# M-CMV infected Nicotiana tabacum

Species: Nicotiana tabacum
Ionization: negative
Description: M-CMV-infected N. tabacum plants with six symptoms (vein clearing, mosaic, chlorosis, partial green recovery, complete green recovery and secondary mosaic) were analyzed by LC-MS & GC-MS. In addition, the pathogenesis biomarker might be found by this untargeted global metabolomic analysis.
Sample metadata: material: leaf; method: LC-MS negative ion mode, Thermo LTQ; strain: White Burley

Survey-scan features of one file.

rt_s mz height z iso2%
233 146.0 4.7e3 - -
236 277.2 5.0e3 1 -
239 819.3 1.5e4 1 11
240 369.2 6.1e3 1 -
242 371.2 2.1e4 1 -
244 242.1 4.1e4 1 -
249 158.1 1.4e6 1 1
249 805.4 9.1e3 1 14
249 204.1 8.4e3 - -
249 156.4 4.6e4 - -
250 327.3 1.8e5 1 3
250 155.3 1.2e4 - -
250 654.9 5.5e3 1 -
250 411.0 4.6e3 1 -
253 321.1 5.0e3 1 -
255 173.1 4.9e3 1 -
257 329.2 6.6e3 1 8
264 329.3 7.3e4 1 4
265 803.4 7.2e4 1 11
265 825.3 4.7e3 1 17
267 329.3 5.6e4 1 4
267 353.3 1.6e4 1 -
269 307.2 5.3e3 1 -
270 456.4 5.1e3 1 -
271 329.2 5.2e3 - -
272 311.2 2.5e4 1 6
276 341.3 6.8e3 1 -
276 307.2 5.2e3 - -
276 309.2 1.5e4 1 -
279 145.0 1.6e4 - -
280 309.2 2.5e4 1 -
282 453.3 7.8e3 1 8
284 187.1 6.1e3 1 -
285 293.1 2.2e5 1 3
285 377.0 1.3e4 1 -
285 587.0 1.2e4 1 -
285 329.2 4.7e3 1 -
286 305.1 5.5e3 1 -
290 311.2 1.4e4 1 -
290 447.3 6.1e3 1 -
293 311.3 1.3e4 1 -
293 310.4 6.7e3 - -
293 197.1 1.2e4 - -
294 423.3 5.7e3 1 -
294 381.2 4.5e3 - -
295 440.9 6.2e3 1 -
295 309.3 3.1e4 1 -
295 397.3 9.6e3 1 -
296 801.3 5.5e3 1 10
296 277.2 4.6e3 - -
297 291.2 1.0e4 - -
298 265.1 5.9e3 1 -
298 667.5 4.3e3 - -
299 190.2 4.4e5 1 1
299 189.3 6.9e4 - -
299 93.0 2.5e4 - -
299 226.2 1.4e4 - -
299 188.5 1.4e4 - -
300 171.2 7.9e3 - -
301 309.3 1.7e4 1 -
302 505.4 9.6e3 1 24
302 250.3 5.6e3 - -
302 347.3 4.4e3 1 -
302 483.3 4.3e3 - -
302 380.8 8.9e3 - -
302 292.1 7.6e3 - -
303 337.2 2.9e4 1 9
303 311.4 2.4e4 1 -
303 307.3 9.7e3 1 -
303 428.8 5.0e3 - -
303 491.5 4.3e3 1 -
303 277.3 9.9e3 - -
303 299.2 6.2e3 - -
304 485.4 1.7e4 1 7
305 447.3 6.9e4 1 7
306 437.3 8.6e3 1 -
307 194.1 6.5e3 - -
307 293.2 2.0e5 1 2
307 291.3 6.5e4 1 -
307 529.4 4.9e3 1 13
308 315.3 1.1e4 - -
308 277.2 1.7e4 1 -
308 185.1 1.2e4 - -
308 309.3 8.7e3 - -
308 649.5 6.1e3 1 -
308 313.4 5.9e3 1 -
311 315.3 1.5e4 1 -
311 381.3 9.3e3 1 -
312 263.3 8.8e3 - -
312 317.3 5.4e3 - -
312 295.4 8.9e4 1 -
312 293.3 3.7e4 1 -
312 321.3 2.8e4 1 -
312 635.2 1.1e4 1 -
312 399.0 4.9e3 - -
313 456.8 3.6e4 - -
313 395.4 1.7e4 1 -
313 775.5 1.0e4 1 -
313 311.4 8.1e3 - -
313 691.4 6.8e3 1 12
